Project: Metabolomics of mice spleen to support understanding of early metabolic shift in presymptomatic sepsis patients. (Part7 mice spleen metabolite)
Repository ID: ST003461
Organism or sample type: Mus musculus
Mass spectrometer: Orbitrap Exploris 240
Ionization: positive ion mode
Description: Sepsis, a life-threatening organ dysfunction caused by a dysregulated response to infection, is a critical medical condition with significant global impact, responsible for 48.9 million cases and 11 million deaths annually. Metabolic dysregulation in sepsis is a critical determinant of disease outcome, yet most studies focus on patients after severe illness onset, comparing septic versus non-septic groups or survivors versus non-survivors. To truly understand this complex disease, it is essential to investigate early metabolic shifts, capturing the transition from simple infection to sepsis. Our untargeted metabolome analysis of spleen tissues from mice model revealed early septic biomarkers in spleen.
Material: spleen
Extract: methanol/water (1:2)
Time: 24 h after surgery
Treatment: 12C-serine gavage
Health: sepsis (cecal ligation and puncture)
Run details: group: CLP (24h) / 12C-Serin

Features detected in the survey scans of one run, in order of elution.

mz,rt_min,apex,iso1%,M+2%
269.126,6.32,8.4e5,-,-
232.168,6.32,8.3e5,-,-
456.318,6.32,5.6e5,-,-
617.860,6.32,3.5e5,56,-
743.457,6.32,3.3e5,162,-
70.065,6.32,3.1e5,-,-
295.165,6.33,2.4e6,21,-
380.218,6.33,1.9e6,-,-
743.910,6.33,1.8e6,87,-
492.298,6.33,1.4e6,53,-
552.337,6.33,1.1e6,31,-
187.108,6.33,1.0e6,-,-
381.729,6.33,8.1e5,44,-
766.110,6.33,7.5e5,91,-
527.892,6.33,6.6e5,-,-
538.323,6.33,6.5e5,-,-
548.269,6.33,6.2e5,61,-
303.661,6.33,5.8e5,-,-
496.610,6.33,5.6e5,-,-
886.475,6.33,5.4e5,-,-
664.858,6.33,5.3e5,92,-
203.086,6.33,5.2e5,-,-
535.322,6.33,5.1e5,54,-
596.023,6.33,4.8e5,79,-
211.144,6.33,4.3e5,-,-
575.086,6.33,4.1e5,-,-
289.116,6.33,4.1e5,-,-
227.175,6.33,3.5e5,-,-
525.328,6.33,3.1e5,-,-
467.286,6.34,1.8e6,-,-
269.095,6.34,1.7e6,-,-
452.730,6.34,1.6e6,43,-
443.883,6.34,1.4e6,59,-
729.350,6.34,1.2e6,81,-
432.282,6.34,1.1e6,-,-
781.770,6.34,1.1e6,154,-
665.321,6.34,9.7e5,70,-
486.569,6.34,8.6e5,85,-
665.109,6.34,8.0e5,-,-
316.223,6.34,6.8e5,-,-
338.148,6.34,6.4e5,-,-
475.278,6.34,6.4e5,45,-
599.376,6.34,5.7e5,-,-
836.417,6.34,5.6e5,83,-
391.201,6.34,5.3e5,-,-
908.160,6.34,5.3e5,-,-
673.093,6.34,5.2e5,-,-
528.092,6.34,4.6e5,-,-
586.830,6.34,4.3e5,-,-
672.843,6.34,4.3e5,89,-
353.721,6.34,3.9e5,-,-
586.579,6.34,2.8e5,-,-
546.267,6.35,2.5e6,57,-
130.159,6.35,2.1e6,-,-
292.129,6.35,1.8e6,-,-
681.372,6.35,1.5e6,47,-
693.831,6.35,1.5e6,71,-
259.105,6.35,1.5e6,-,-
557.946,6.35,1.5e6,70,-
574.641,6.35,1.4e6,95,-
681.121,6.35,1.2e6,117,-
481.751,6.35,9.7e5,49,-
844.126,6.35,7.0e5,-,-
330.202,6.35,5.3e5,-,-
564.796,6.35,4.2e5,62,-
385.245,6.35,3.3e5,-,-
883.821,6.35,2.9e5,-,-
517.269,6.36,2.3e6,52,-
327.201,6.36,1.7e6,-,-
663.118,6.36,1.6e6,50,-
662.867,6.36,1.1e6,124,-
462.890,6.36,1.0e6,71,-
199.144,6.36,8.6e5,-,-
839.454,6.36,8.0e5,-,-
627.833,6.36,7.3e5,58,-
417.217,6.36,4.8e5,-,-
421.281,6.36,4.7e5,-,-
839.788,6.36,4.6e5,-,-
503.325,6.36,4.5e5,-,-
629.843,6.36,3.7e5,-,-
667.400,6.36,2.8e5,-,-
414.872,6.37,2.2e6,56,-
319.140,6.37,2.0e6,-,-
621.805,6.37,1.4e6,71,-
287.137,6.37,9.4e5,-,-
657.429,6.37,7.0e5,-,-
433.879,6.38,2.2e6,76,-
582.774,6.38,2.0e6,67,-
333.156,6.38,1.7e6,-,-
495.769,6.38,1.5e6,42,-
188.152,6.38,1.4e6,-,-
272.186,6.38,1.2e6,-,-
483.293,6.38,1.1e6,-,-
400.255,6.38,7.2e5,-,-
262.119,6.38,7.1e5,-,-
235.111,6.38,6.2e5,-,-
724.067,6.38,5.9e5,70,-
728.467,6.38,5.0e5,-,-
253.164,6.38,4.8e5,-,-
685.127,6.38,4.4e5,-,-
684.875,6.38,4.2e5,-,-
654.946,6.38,3.2e5,-,-
596.791,6.38,2.8e5,60,-
655.146,6.38,2.8e5,-,-
757.381,6.40,1.3e6,76,-
811.449,6.40,4.0e5,-,-
530.817,6.40,3.5e5,-,-
737.048,6.40,3.2e5,-,-
595.814,6.40,3.1e5,66,-
202.084,6.41,2.4e6,-,-
121.065,6.41,1.5e6,-,-
439.266,6.41,1.3e6,-,-
577.113,6.41,1.0e6,-,-
583.351,6.41,9.8e5,105,-
131.049,6.41,9.3e5,-,-
960.515,6.41,8.9e5,161,-
576.913,6.41,6.6e5,-,-
471.301,6.41,6.2e5,-,-
726.384,6.41,6.0e5,61,-
726.635,6.41,5.7e5,-,-
512.751,6.41,5.7e5,48,-
576.712,6.41,5.4e5,-,-
458.309,6.41,5.0e5,-,-
346.234,6.41,3.4e5,-,-
601.569,6.41,3.4e5,-,-
387.206,6.41,3.2e5,-,-
802.091,6.41,3.1e5,-,-
465.282,6.41,2.9e5,-,-
149.074,6.42,2.7e6,-,-
301.119,6.42,2.4e6,-,-
261.127,6.42,1.8e6,-,-
279.137,6.42,1.8e6,-,-
692.361,6.42,1.7e6,33,-
413.761,6.42,1.3e6,-,-
581.790,6.42,1.3e6,63,-
584.362,6.42,4.9e5,-,-
285.124,6.42,4.4e5,-,-
520.314,6.42,2.8e5,-,-
371.229,6.43,2.6e6,16,-
306.145,6.43,1.8e6,17,-
402.233,6.43,1.2e6,-,-
393.211,6.43,1.0e6,-,-
326.207,6.43,7.4e5,-,-
366.202,6.43,7.1e5,-,-
529.370,6.43,5.8e5,-,-
727.091,6.43,4.6e5,77,-
661.358,6.43,4.2e5,-,-
388.185,6.43,4.0e5,-,-
599.856,6.43,3.1e5,-,-
594.022,6.44,9.1e5,66,-
412.259,6.44,8.2e5,102,-
390.740,6.44,7.0e5,-,-
347.171,6.44,5.9e5,-,-
778.937,6.45,2.5e6,90,-
519.627,6.45,2.4e6,83,-
85.328,6.45,2.2e6,-,-
530.273,6.45,1.8e6,80,-
202.078,6.45,1.8e6,-,-
85.384,6.45,1.7e6,-,-
724.393,6.45,1.6e6,56,-
794.906,6.45,1.5e6,72,-
317.147,6.45,1.3e6,-,-
724.142,6.45,1.1e6,105,-
514.731,6.45,8.1e5,-,-
763.397,6.45,7.8e5,-,-
876.954,6.45,6.2e5,75,-
579.716,6.45,6.0e5,-,-
512.584,6.45,5.2e5,53,-
876.703,6.45,5.2e5,147,-
410.263,6.45,4.6e5,-,-
742.647,6.45,4.6e5,-,-
85.326,6.45,4.3e5,-,-
202.180,6.45,3.9e5,-,-
705.390,6.45,3.5e5,98,-
795.109,6.46,2.6e6,132,-
234.134,6.46,2.3e6,-,-
472.276,6.46,1.8e6,19,-
652.854,6.46,1.7e6,72,-
644.340,6.46,1.5e6,77,-
421.256,6.46,9.8e5,-,-
316.223,6.46,9.7e5,-,-
334.139,6.46,8.8e5,-,-
596.584,6.46,5.9e5,-,-
332.218,6.46,5.5e5,-,-
491.240,6.46,5.5e5,85,-
583.376,6.46,5.2e5,62,-
647.115,6.46,4.8e5,-,-
474.262,6.46,4.3e5,-,-
579.915,6.46,4.2e5,-,-
736.857,6.46,4.0e5,-,-
420.710,6.46,2.8e5,-,-
567.290,6.47,8.7e5,94,-
596.834,6.47,7.2e5,-,-
600.823,6.47,6.8e5,83,-
467.562,6.47,6.3e5,-,-
600.023,6.47,4.5e5,135,-
429.234,6.47,3.7e5,-,-
71.036,6.47,3.7e5,-,-
205.083,6.47,3.5e5,-,-
267.168,6.47,3.5e5,-,-
